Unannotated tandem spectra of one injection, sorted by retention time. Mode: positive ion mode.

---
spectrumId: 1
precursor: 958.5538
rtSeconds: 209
Mz: [143.1147, 209.0768, 213.1227, 215.1343, 271.0753, 281.0784, 334.0797, 352.0973, 357.1956, 405.9706, 407.1731, 415.1945, 416.2211, 447.2563, 451.1885, 452.2531, 480.2876, 506.3013, 543.2730, 579.2144, 591.2463, 602.2868, 631.4078, 656.3522, 755.4210, 771.4320, 956.4951, 958.5547]
h: [4, 4, 4, 7, 5, 4, 4, 4, 4, 4, 4, 4, 4, 7, 4, 4, 4, 4, 14, 4, 4, 4, 4, 4, 4, 4, 6, 100]

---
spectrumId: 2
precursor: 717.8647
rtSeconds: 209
Mz: [116.0709, 162.0580, 175.1193, 186.0868, 187.0912, 190.0475, 198.1273, 208.0565, 215.1343, 217.1269, 234.1417, 244.1292, 249.1002, 271.1800, 299.1385, 299.1704, 300.1662, 345.1361, 352.1015, 353.0960, 396.2189, 401.1884, 430.2308, 458.2178, 568.7990, 569.7822, 588.3010, 717.8619]
h: [7, 6, 7, 100, 14, 13, 6, 16, 7, 6, 6, 8, 6, 9, 7, 32, 11, 6, 7, 7, 9, 6, 7, 6, 8, 7, 6, 8]

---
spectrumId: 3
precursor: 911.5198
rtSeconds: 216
Mz: [147.0649, 147.1082, 160.0431, 177.0541, 181.0459, 204.0940, 207.0643, 213.1114, 215.1251, 219.1095, 229.1507, 230.1545, 242.1120, 263.1072, 263.1435, 297.1785, 298.1827, 316.0829, 318.1781, 336.0965, 352.1216, 453.2238, 556.2859, 608.3332, 609.3315, 794.4338, 909.4461, 911.5120]
h: [6, 6, 26, 8, 6, 8, 7, 10, 9, 7, 11, 6, 6, 8, 14, 6, 7, 10, 7, 7, 10, 7, 6, 7, 6, 7, 8, 100]

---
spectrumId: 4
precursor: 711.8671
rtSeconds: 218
Mz: [185.1666, 203.1204, 213.1607, 229.1547, 230.1567]
h: [13, 6, 7, 100, 21]

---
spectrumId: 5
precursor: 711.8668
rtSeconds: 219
Mz: [185.1658, 213.1570, 215.1388, 229.1541, 230.1554]
h: [14, 7, 6, 100, 15]

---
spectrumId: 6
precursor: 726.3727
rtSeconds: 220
Mz: [171.1117, 182.0795, 185.1638, 186.1646, 203.1074, 207.0633, 213.1596, 214.1627, 215.1404, 217.1006, 218.1363, 226.1203, 229.1529, 231.0925, 248.1298, 251.1443, 260.1923, 263.1109, 272.1522, 300.1584, 314.1453, 358.1624, 378.1311, 412.2216, 446.2833, 464.2170, 590.2783, 724.3359]
h: [8, 10, 82, 19, 8, 9, 100, 14, 9, 11, 9, 9, 11, 8, 10, 8, 25, 13, 8, 12, 9, 12, 9, 12, 12, 9, 8, 10]

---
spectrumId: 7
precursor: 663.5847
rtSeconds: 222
Mz: [110.0733, 118.0897, 129.1019, 141.0644, 158.0939, 169.0584, 185.0919, 186.0883, 201.1198, 203.0986, 215.1360, 219.1341, 229.1240, 229.1529, 230.1565, 243.1086, 247.1070, 249.1259, 258.1386, 269.0941, 286.1075, 295.1008, 326.1673, 437.1326, 454.1632, 565.1918, 661.3105, 661.3483]
h: [13, 6, 52, 9, 7, 12, 9, 30, 8, 7, 12, 14, 14, 100, 16, 17, 7, 6, 10, 7, 6, 11, 8, 10, 8, 6, 7, 7]

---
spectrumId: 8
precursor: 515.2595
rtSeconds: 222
Mz: [104.0537, 120.0807, 143.1173, 171.1118, 187.1062, 191.1182, 206.0996, 207.1067, 215.1391, 219.1089, 230.1496, 248.1595, 251.1201, 252.1221, 253.1160, 279.1159, 280.1226, 282.1442, 288.1329, 300.1518, 349.2046, 350.1522, 428.2512, 442.2719, 446.2602, 447.2621]
h: [17, 18, 5, 11, 6, 6, 32, 6, 4, 4, 5, 16, 100, 17, 5, 24, 5, 6, 5, 4, 6, 6, 4, 5, 39, 10]

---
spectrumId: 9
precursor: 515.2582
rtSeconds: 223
Mz: [104.0542, 120.0808, 129.1009, 132.0811, 171.1131, 187.1058, 191.1214, 199.1076, 206.0985, 207.1055, 219.1120, 230.1501, 248.1611, 251.1205, 252.1247, 253.1201, 279.1166, 280.1192, 282.1459, 288.1332, 300.1529, 349.2083, 350.1479, 359.1898, 428.2462, 446.2601, 447.2647]
h: [25, 23, 4, 4, 5, 5, 7, 5, 30, 9, 8, 4, 16, 100, 18, 4, 32, 5, 8, 7, 5, 4, 7, 5, 6, 46, 11]

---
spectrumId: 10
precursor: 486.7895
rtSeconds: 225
Mz: [86.0980, 129.1014, 130.0863, 140.0699, 147.1125, 157.1352, 184.1085, 185.0912, 185.1272, 185.1640, 195.0748, 201.0888, 201.1214, 202.1187, 203.1201, 212.1035, 230.1115, 238.1187, 243.1345, 246.1811, 256.1684, 266.1144, 314.1684, 359.2693, 369.2130, 397.2061, 467.2593, 477.7881]
h: [27, 43, 27, 64, 85, 42, 47, 85, 47, 30, 24, 52, 25, 32, 26, 60, 39, 32, 34, 71, 30, 32, 100, 27, 35, 35, 25, 41]

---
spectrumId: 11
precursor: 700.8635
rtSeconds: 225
Mz: [183.1474, 208.0630, 213.1201, 215.1411, 229.1531, 230.1584, 249.1577, 277.1520, 316.1822, 487.2881]
h: [5, 4, 4, 5, 100, 13, 7, 8, 16, 5]

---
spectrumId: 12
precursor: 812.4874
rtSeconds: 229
Mz: [86.1000, 136.0750, 177.0515, 207.0609, 213.1203, 215.1398, 240.1390, 254.1475, 258.1476, 285.1296, 285.1566, 314.2050, 368.1898, 395.2614, 453.2773, 467.2243, 467.2597, 481.1847, 481.2770, 485.2707, 499.2720, 570.3624, 580.3398, 581.3444, 598.3499, 599.2916, 599.3550, 812.4836]
h: [13, 19, 17, 29, 17, 54, 22, 17, 13, 15, 16, 15, 27, 14, 18, 13, 34, 13, 24, 40, 13, 60, 100, 31, 81, 13, 24, 31]

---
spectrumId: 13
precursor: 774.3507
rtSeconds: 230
Mz: [86.0974, 143.0833, 158.0438, 201.1245, 203.0622, 203.1344, 207.0664, 215.1397, 217.1333, 229.1500, 231.0610, 232.0622, 273.0711, 274.0758, 274.1728, 300.1621, 360.0978, 370.0861, 388.0975, 389.1009, 390.0930, 455.1758, 473.1884, 501.1834, 502.1941, 572.2239, 573.2296, 643.2576]
h: [6, 10, 15, 6, 7, 6, 6, 4, 5, 6, 26, 5, 21, 5, 7, 4, 7, 11, 100, 19, 4, 5, 38, 68, 11, 35, 7, 7]

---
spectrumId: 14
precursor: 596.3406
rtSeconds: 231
Mz: [86.0977, 120.0815, 136.0759, 157.0977, 173.1250, 175.1167, 199.1811, 201.1249, 213.1270, 215.1361, 227.1728, 229.1102, 229.1487, 244.1315, 249.1580, 263.1339, 268.1650, 296.1952, 313.1577, 314.2058, 331.1841, 399.2991, 426.1992, 427.2777, 444.2117, 477.2702, 511.2583, 590.3553]
h: [33, 28, 18, 19, 33, 22, 18, 82, 30, 50, 25, 16, 15, 16, 22, 53, 15, 100, 18, 91, 16, 17, 38, 26, 17, 25, 17, 25]

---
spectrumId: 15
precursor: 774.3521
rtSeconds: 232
Mz: [86.0970, 129.1011, 132.1048, 136.0753, 147.1129, 177.0535, 197.1280, 199.1019, 201.1225, 203.1342, 207.0639, 213.1239, 215.1417, 219.1481, 229.1172, 229.1530, 231.0569, 273.0668, 286.1505, 303.1195, 343.2269, 360.1049, 388.0958, 389.0970, 473.1839, 501.1790, 502.1743, 572.2173]
h: [11, 23, 12, 13, 18, 15, 14, 12, 14, 13, 17, 12, 21, 13, 23, 11, 26, 28, 11, 12, 13, 11, 100, 24, 23, 56, 15, 26]

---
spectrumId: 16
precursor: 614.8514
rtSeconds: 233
Mz: [102.0548, 110.0721, 129.1045, 157.1306, 159.0899, 177.0540, 185.1613, 201.1214, 202.1224, 213.1203, 215.1380, 217.1501, 228.1370, 229.1194, 230.1190, 242.1870, 243.1308, 258.1446, 279.1300, 283.1666, 285.1641, 330.1632, 379.2058, 384.2137, 387.1929, 502.2574, 513.2855, 527.2675]
h: [18, 14, 29, 19, 13, 42, 13, 88, 18, 25, 13, 18, 14, 100, 18, 18, 14, 33, 16, 12, 13, 22, 16, 12, 20, 16, 21, 12]

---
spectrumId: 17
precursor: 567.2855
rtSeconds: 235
Mz: [86.0972, 110.0724, 136.0755, 137.0797, 193.0941, 202.0829, 203.1330, 207.1159, 209.1050, 221.0925, 235.1184, 236.1203, 265.1158, 266.1215, 292.1279, 293.1115, 294.1123, 306.1566, 332.1220, 340.1939, 350.1317, 350.1870, 419.2401, 437.2491, 438.2555, 485.2000, 550.3321, 551.3388]
h: [5, 5, 100, 11, 7, 6, 4, 6, 5, 8, 29, 5, 76, 16, 9, 57, 13, 5, 4, 17, 16, 5, 9, 59, 17, 6, 9, 6]

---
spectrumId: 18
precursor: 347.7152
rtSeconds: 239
Mz: [84.0469, 86.0977, 110.0714, 120.0794, 132.1015, 138.0655, 160.0414, 178.1356, 179.1415, 189.0970, 207.1116, 209.0932, 214.1538, 215.1339, 223.1542, 224.1375, 227.0993, 233.1412, 235.1586, 242.1454, 251.1492, 252.1507, 260.0683, 260.1897, 268.1766, 300.1531, 302.1636, 344.1719]
h: [7, 26, 100, 10, 12, 18, 9, 15, 7, 7, 12, 10, 7, 9, 84, 9, 7, 8, 12, 10, 100, 12, 10, 7, 20, 8, 16, 19]

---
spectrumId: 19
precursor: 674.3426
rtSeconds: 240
Mz: [110.0740, 162.0565, 177.0503, 185.1243, 197.1275, 199.1795, 213.1245, 215.1375, 216.1415, 229.1480, 244.1288, 263.1371, 300.1886, 462.2542, 480.2765, 498.2863]
h: [5, 4, 7, 5, 4, 4, 5, 100, 14, 7, 5, 7, 4, 6, 11, 7]

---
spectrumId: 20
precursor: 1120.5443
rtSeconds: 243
Mz: [177.0492, 204.0812, 207.0632, 263.1412, 353.1046, 359.2458, 380.1430, 398.1622, 493.2239, 495.2473, 497.2451, 498.2351, 590.2115, 612.1678, 628.3278, 629.3322, 630.3275, 651.3871, 741.4041, 742.4294, 744.4147, 870.4756, 890.3862, 891.3917, 989.4606, 990.4680, 1102.5460, 1120.5511]
h: [4, 3, 7, 3, 4, 4, 8, 8, 5, 3, 11, 4, 4, 3, 69, 23, 11, 7, 11, 5, 4, 4, 10, 7, 16, 8, 3, 100]

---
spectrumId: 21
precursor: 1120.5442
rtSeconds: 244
Mz: [196.1314, 207.0645, 208.0614, 334.0916, 380.1469, 398.1748, 465.2349, 493.2223, 497.2056, 497.2381, 611.3091, 628.3294, 629.3298, 630.3400, 705.3182, 706.3320, 741.1887, 741.4049, 742.4147, 743.4025, 890.3737, 891.3853, 934.7612, 966.6689, 989.4499, 990.4685, 1099.4297, 1120.5515]
h: [4, 8, 6, 6, 6, 10, 5, 8, 7, 8, 4, 85, 45, 5, 7, 6, 5, 13, 4, 5, 12, 7, 4, 5, 19, 12, 5, 100]

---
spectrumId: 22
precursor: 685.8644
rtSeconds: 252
Mz: [86.0972, 187.1031, 187.1462, 189.1210, 197.1213, 201.1214, 207.0658, 215.1365, 263.1380, 277.1520, 310.1485, 310.2110, 311.2171, 328.2207, 339.1625, 343.1944, 344.1941, 369.1729, 387.1863, 444.2458, 451.3036, 462.2600, 463.2749, 486.2422, 491.2803, 523.2928, 552.2747, 631.2997]
h: [23, 11, 38, 19, 14, 14, 11, 69, 17, 18, 12, 100, 20, 16, 16, 44, 11, 10, 12, 12, 11, 13, 12, 15, 11, 11, 11, 15]

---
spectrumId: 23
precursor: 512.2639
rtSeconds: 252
Mz: [86.0981, 104.0548, 110.0718, 120.0823, 126.0210, 129.0983, 136.0758, 163.1058, 171.1128, 175.1116, 177.0555, 199.1431, 209.1286, 210.1349, 211.1418, 213.1235, 215.1435, 225.1603, 227.1419, 333.2191, 351.2310, 352.2286, 369.2430, 476.2455]
h: [8, 4, 5, 5, 13, 5, 5, 4, 5, 9, 6, 12, 100, 21, 5, 10, 7, 4, 11, 26, 8, 4, 5, 6]

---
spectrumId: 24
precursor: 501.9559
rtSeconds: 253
Mz: [116.0686, 120.0833, 129.1015, 136.0762, 159.0861, 171.1147, 177.0527, 185.1612, 186.0906, 187.1073, 197.1236, 199.1036, 211.1403, 213.1242, 213.1567, 214.1613, 227.1005, 229.1544, 241.1494, 263.1326, 310.1732, 337.2450, 338.2538, 340.1729, 388.2274, 441.2299, 463.2702, 487.3319]
h: [26, 13, 29, 35, 10, 13, 12, 26, 11, 10, 12, 34, 12, 14, 100, 13, 26, 14, 47, 54, 15, 10, 13, 14, 13, 13, 13, 11]

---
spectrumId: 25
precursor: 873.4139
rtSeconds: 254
Mz: [86.0972, 158.0436, 185.1245, 231.0594, 231.1688, 256.1650, 273.0712, 373.2414, 388.0962, 389.1007, 473.1847, 474.1920, 483.1653, 501.1800, 502.1830, 572.2178, 573.2200, 574.2206, 643.2520, 644.2581, 645.2547, 756.3391]
h: [5, 4, 6, 9, 4, 8, 7, 5, 45, 9, 21, 5, 5, 72, 18, 100, 25, 5, 61, 16, 8, 14]

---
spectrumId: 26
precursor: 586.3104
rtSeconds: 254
Mz: [120.0809, 129.0990, 130.0823, 145.0950, 166.0538, 173.0900, 173.1248, 177.0552, 185.1636, 186.1449, 186.1661, 187.1414, 197.1263, 213.1557, 214.1574, 217.1134, 233.1717, 260.1964, 287.1853, 296.1934, 297.1348, 314.1995, 325.1372, 347.2273, 348.2347, 462.2578, 472.2069, 584.3209]
h: [31, 8, 13, 15, 12, 19, 9, 10, 100, 8, 15, 10, 9, 39, 8, 10, 10, 8, 9, 9, 20, 17, 36, 15, 9, 8, 8, 9]

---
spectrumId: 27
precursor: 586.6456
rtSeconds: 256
Mz: [86.0968, 120.0821, 130.0880, 145.0940, 147.1112, 173.0901, 173.1120, 185.1362, 185.1624, 186.1652, 187.1066, 197.1251, 213.1575, 214.0677, 215.1380, 227.1707, 229.1556, 262.1184, 263.1358, 297.1465, 314.2206, 320.1614, 325.1351, 326.1458, 327.1557, 462.2514, 480.2753, 558.0163]
h: [19, 28, 9, 9, 24, 21, 12, 8, 100, 12, 7, 9, 37, 11, 7, 9, 8, 10, 28, 19, 7, 11, 30, 8, 12, 17, 10, 16]

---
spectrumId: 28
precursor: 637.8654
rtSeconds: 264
Mz: [86.0972, 171.1463, 175.1156, 199.1418, 199.1787, 200.1820, 213.1577, 227.1735, 228.1768, 281.2208, 312.2248, 326.2416, 327.2421, 362.2074, 390.2386, 397.3115, 425.3088, 426.3144, 475.2866, 489.3032, 588.3728]
h: [8, 8, 4, 17, 51, 6, 7, 100, 12, 5, 7, 52, 12, 4, 5, 7, 16, 5, 8, 6, 6]

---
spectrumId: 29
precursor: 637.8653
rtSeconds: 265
Mz: [86.0973, 136.0746, 171.1493, 199.1441, 199.1788, 200.1804, 213.1560, 227.1736, 228.1765, 312.2286, 326.2417, 327.2463, 362.2054, 376.2207, 397.3194, 425.3093, 425.7119, 426.3128, 489.3046, 560.3783, 588.3707]
h: [5, 6, 9, 14, 50, 5, 4, 100, 12, 8, 54, 11, 5, 4, 4, 17, 4, 5, 7, 4, 7]

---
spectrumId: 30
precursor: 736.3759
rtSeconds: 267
Mz: [102.0536, 104.0554, 120.0781, 136.0746, 175.1180, 177.0531, 185.1594, 192.0822, 198.0868, 201.1212, 202.0835, 205.0853, 207.0628, 213.1264, 215.1401, 220.0742, 234.1603, 315.1687, 361.1835, 385.2003, 396.2031, 429.1779, 475.2169, 521.2681, 531.2963, 599.3073, 628.3386, 629.3468]
h: [13, 14, 10, 42, 9, 11, 10, 8, 7, 14, 8, 8, 17, 9, 17, 9, 9, 16, 16, 9, 12, 8, 8, 10, 9, 9, 100, 35]

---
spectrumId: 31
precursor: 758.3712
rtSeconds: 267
Mz: [86.0955, 147.0756, 171.1120, 177.0541, 189.1190, 203.1019, 204.1066, 207.0635, 208.0600, 215.1347, 229.1451, 230.0713, 243.1323, 249.1628, 263.1349, 293.2127, 316.1772, 343.2288, 415.2391, 755.4070, 758.3785]
h: [5, 4, 5, 8, 5, 100, 15, 7, 4, 5, 8, 4, 5, 5, 5, 7, 10, 4, 5, 6, 8]

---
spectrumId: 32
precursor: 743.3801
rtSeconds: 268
Mz: [104.0538, 116.0689, 129.1028, 136.0736, 177.0596, 187.1065, 188.0910, 188.1121, 191.0732, 192.0603, 203.1026, 204.1089, 207.0632, 229.1158, 244.1315, 249.0719, 260.0982, 267.1119, 277.2125, 310.1833, 314.6746, 361.1792, 399.6800, 531.2786, 622.0432, 628.3394, 629.3387, 630.3391]
h: [6, 7, 6, 32, 9, 59, 9, 9, 10, 5, 100, 7, 15, 5, 7, 7, 8, 6, 6, 5, 15, 9, 6, 9, 6, 36, 10, 10]

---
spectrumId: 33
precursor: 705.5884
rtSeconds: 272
Mz: [120.0818, 141.0641, 159.0741, 177.0532, 187.0701, 187.1460, 189.0800, 198.1243, 214.1176, 215.1404, 221.1250, 226.1559, 229.1534, 244.1660, 247.0721, 263.1252, 299.2060, 301.0439, 318.1065, 327.1894, 331.1582, 346.1346, 385.1272, 426.1842, 433.1370, 514.2359, 541.2810, 574.2897]
h: [14, 23, 41, 13, 100, 16, 10, 9, 23, 11, 11, 12, 12, 16, 26, 13, 10, 10, 11, 10, 22, 21, 9, 9, 14, 9, 9, 16]

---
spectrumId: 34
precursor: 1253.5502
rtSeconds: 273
Mz: [207.0651, 229.1537, 230.1591, 231.1687, 392.2204, 393.2251, 841.3775, 1127.9724, 1242.0594, 1242.5385, 1253.5508]
h: [6, 100, 13, 5, 17, 5, 5, 7, 5, 4, 9]

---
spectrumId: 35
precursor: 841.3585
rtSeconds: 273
Mz: [128.0673, 157.1308, 190.0501, 201.0874, 202.0873, 207.0633, 209.0798, 215.1311, 228.0336, 229.1524, 230.1622, 233.1337, 247.1040, 272.1221, 291.1367, 337.2492, 358.1938, 389.2069, 462.1105, 462.2707, 463.2624, 480.2097, 480.2794, 498.2733, 527.2319, 545.2560, 573.2321, 841.3672]
h: [7, 7, 7, 6, 10, 6, 7, 8, 5, 100, 14, 6, 7, 5, 5, 5, 6, 6, 5, 13, 7, 6, 13, 5, 5, 8, 6, 24]

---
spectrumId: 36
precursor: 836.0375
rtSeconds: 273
Mz: [136.0735, 159.0909, 201.0812, 229.1530, 230.1559, 254.1091, 272.1268, 274.1023, 387.1470, 462.2699, 630.2405]
h: [8, 7, 6, 100, 10, 6, 8, 6, 12, 7, 4]

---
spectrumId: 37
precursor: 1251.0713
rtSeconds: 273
Mz: [207.0631, 229.1540, 230.1560, 392.2102, 393.2191, 461.2781, 480.2709, 1128.5011]
h: [4, 100, 11, 14, 8, 4, 4, 4]

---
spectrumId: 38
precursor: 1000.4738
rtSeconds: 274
Mz: [229.1530, 230.1563, 337.2505, 392.2151, 393.2158, 462.2654, 463.2695, 464.2702, 480.2754, 481.2796, 489.3069, 498.2881, 499.2925, 500.2929, 516.2935, 517.3031]
h: [100, 14, 15, 18, 5, 87, 31, 11, 52, 18, 7, 34, 10, 5, 16, 5]

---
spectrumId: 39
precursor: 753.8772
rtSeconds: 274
Mz: [217.1168, 218.1212, 462.2668]
h: [100, 12, 12]

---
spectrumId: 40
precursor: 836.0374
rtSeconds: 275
Mz: [129.1030, 161.0972, 197.1305, 207.0632, 223.0992, 225.1167, 229.1516, 230.1265, 251.1036, 274.0926, 275.1140, 316.0560, 337.2589, 364.1813, 369.1259, 388.1474, 462.2652, 463.2688, 480.2738, 489.3020, 490.3140, 498.2798, 540.3071, 545.2222, 554.2429, 560.3035, 630.2410, 727.3746]
h: [8, 6, 13, 10, 7, 7, 100, 7, 29, 8, 7, 6, 6, 8, 11, 6, 39, 20, 26, 7, 7, 8, 7, 6, 12, 8, 7, 6]

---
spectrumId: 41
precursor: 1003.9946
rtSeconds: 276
Mz: [200.8975, 207.0722, 229.1494, 230.1606, 298.1705, 374.2390, 392.2089, 428.2010, 462.2592, 463.2541, 480.2706, 481.2745, 489.3058, 490.2581, 490.3129, 491.3074, 493.2812, 498.2138, 498.2838, 499.2792, 500.2812, 511.2876, 516.2951, 517.2786, 517.3135, 532.2271, 538.2820, 1004.0052]
h: [6, 11, 22, 8, 6, 13, 6, 6, 41, 14, 19, 14, 100, 7, 19, 7, 7, 6, 24, 11, 7, 8, 31, 8, 8, 8, 12, 13]

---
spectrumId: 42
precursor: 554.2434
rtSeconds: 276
Mz: [110.0700, 120.0803, 130.0693, 136.0748, 148.0008, 154.0861, 159.0876, 175.1232, 189.0748, 199.1853, 201.1226, 213.1216, 217.0931, 234.0811, 234.1210, 245.0734, 245.1290, 251.0959, 253.1624, 255.0870, 270.1147, 298.1874, 349.1293, 387.2804, 486.3396, 502.2501, 536.2288, 554.2420]
h: [8, 22, 7, 9, 7, 9, 8, 6, 7, 9, 30, 9, 10, 8, 20, 7, 8, 7, 8, 7, 6, 18, 9, 8, 10, 8, 24, 100]

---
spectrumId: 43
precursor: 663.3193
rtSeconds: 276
Mz: [119.0796, 120.0797, 136.0632, 195.0757, 202.1156, 229.1539, 230.1112, 231.1120, 233.1610, 261.1629, 263.1320, 294.0915, 322.0922, 371.2629, 400.2508, 407.1736, 435.1757, 436.1431, 436.1826, 443.1760, 462.2657, 518.2614, 547.3065, 548.2518, 549.2726, 570.2081, 572.2122, 661.3557]
h: [15, 17, 10, 22, 20, 36, 66, 13, 10, 12, 20, 10, 31, 9, 8, 14, 100, 10, 13, 13, 10, 10, 10, 17, 11, 10, 9, 8]

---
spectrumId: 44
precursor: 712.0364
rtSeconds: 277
Mz: [86.0977, 120.0792, 129.1029, 145.0966, 159.1110, 173.0889, 177.0544, 185.1645, 186.1691, 187.1403, 207.0661, 213.1587, 214.1192, 214.1609, 215.1369, 228.1323, 241.1854, 249.1213, 268.1599, 296.1953, 314.2044, 315.2062, 337.2538, 367.2348, 385.2345, 387.2352, 462.2638, 463.2643]
h: [8, 10, 10, 9, 5, 9, 5, 100, 7, 6, 6, 57, 9, 10, 8, 5, 6, 7, 6, 9, 28, 9, 6, 11, 5, 5, 12, 6]

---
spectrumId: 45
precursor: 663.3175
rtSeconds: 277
Mz: [119.0792, 165.0918, 195.0750, 201.1227, 202.1204, 209.0779, 229.1523, 230.1105, 230.1602, 231.1134, 233.1271, 261.1657, 263.1400, 289.2552, 294.0952, 314.1379, 316.1238, 322.0842, 356.1091, 399.2541, 400.2442, 435.1723, 436.1893, 462.2634, 498.2607, 499.2781, 518.3014, 548.2612]
h: [12, 14, 16, 9, 19, 11, 17, 100, 8, 11, 8, 12, 21, 7, 13, 9, 8, 12, 7, 10, 11, 59, 10, 8, 7, 8, 9, 24]

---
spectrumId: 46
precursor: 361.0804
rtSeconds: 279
Mz: [109.1029, 110.0745, 116.0564, 123.0891, 158.0557, 167.0697, 168.0743, 182.0580, 183.0612, 194.0563, 228.0434, 229.0462]
h: [8, 5, 4, 5, 5, 4, 5, 16, 5, 12, 100, 9]

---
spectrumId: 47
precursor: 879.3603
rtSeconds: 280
Mz: [177.0509, 178.0549, 208.0629, 248.1204, 265.1470, 323.0836, 324.0833, 411.1840, 412.1870, 439.1768, 440.1802, 441.1815, 587.2228, 615.2192, 616.2230]
h: [100, 14, 4, 7, 4, 18, 4, 13, 4, 39, 12, 4, 8, 47, 16]

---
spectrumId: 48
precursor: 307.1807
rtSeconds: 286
Mz: [95.0544, 96.0424, 105.0702, 107.0842, 108.0537, 111.0492, 123.0756, 124.0810, 134.0867, 135.0795, 136.0460, 144.0780, 145.0264, 145.0944, 151.0703, 152.0758, 162.0698, 215.0649, 248.1756, 263.0479, 284.1701, 290.0906]
h: [5, 5, 12, 5, 8, 4, 17, 4, 4, 6, 4, 4, 4, 6, 100, 16, 7, 5, 4, 4, 4, 4]

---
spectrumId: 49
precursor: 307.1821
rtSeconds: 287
Mz: [95.0837, 103.0478, 105.0667, 108.0546, 110.0716, 123.0789, 135.0764, 151.0719, 152.0740, 178.0836, 191.1005, 256.1493]
h: [15, 5, 8, 11, 5, 24, 4, 100, 17, 4, 5, 6]

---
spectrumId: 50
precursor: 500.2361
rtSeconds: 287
Mz: [136.0756, 141.0139, 151.0721, 152.0755, 173.1263, 175.0696, 177.0868, 191.1024, 192.1040, 201.1204, 217.0731, 261.1774, 271.1584, 289.1725, 327.0966, 372.1877]
h: [4, 12, 100, 16, 5, 23, 9, 34, 5, 4, 5, 6, 7, 25, 5, 5]

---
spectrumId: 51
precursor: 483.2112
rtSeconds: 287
Mz: [141.0154, 151.0716, 152.0763, 175.0712, 177.0852, 184.0717, 189.0844, 191.1025, 192.1091, 217.0800, 247.0886, 271.1617, 289.1732]
h: [5, 100, 11, 13, 5, 6, 5, 25, 4, 12, 7, 8, 5]

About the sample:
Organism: Mus musculus
Instrument: maXis
Sample: health: healthy; extract: methanol-water (7:3); treatment: gavage of Tyrosocholic acid; background: antibiotic treated (ampicillin, vancomycin, neomycin, metronidazole); method: C18 reverse phase, ESI positive, maXis Impact HD; material: caecum
Data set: Antibiotic Mice All Tissue
MassIVE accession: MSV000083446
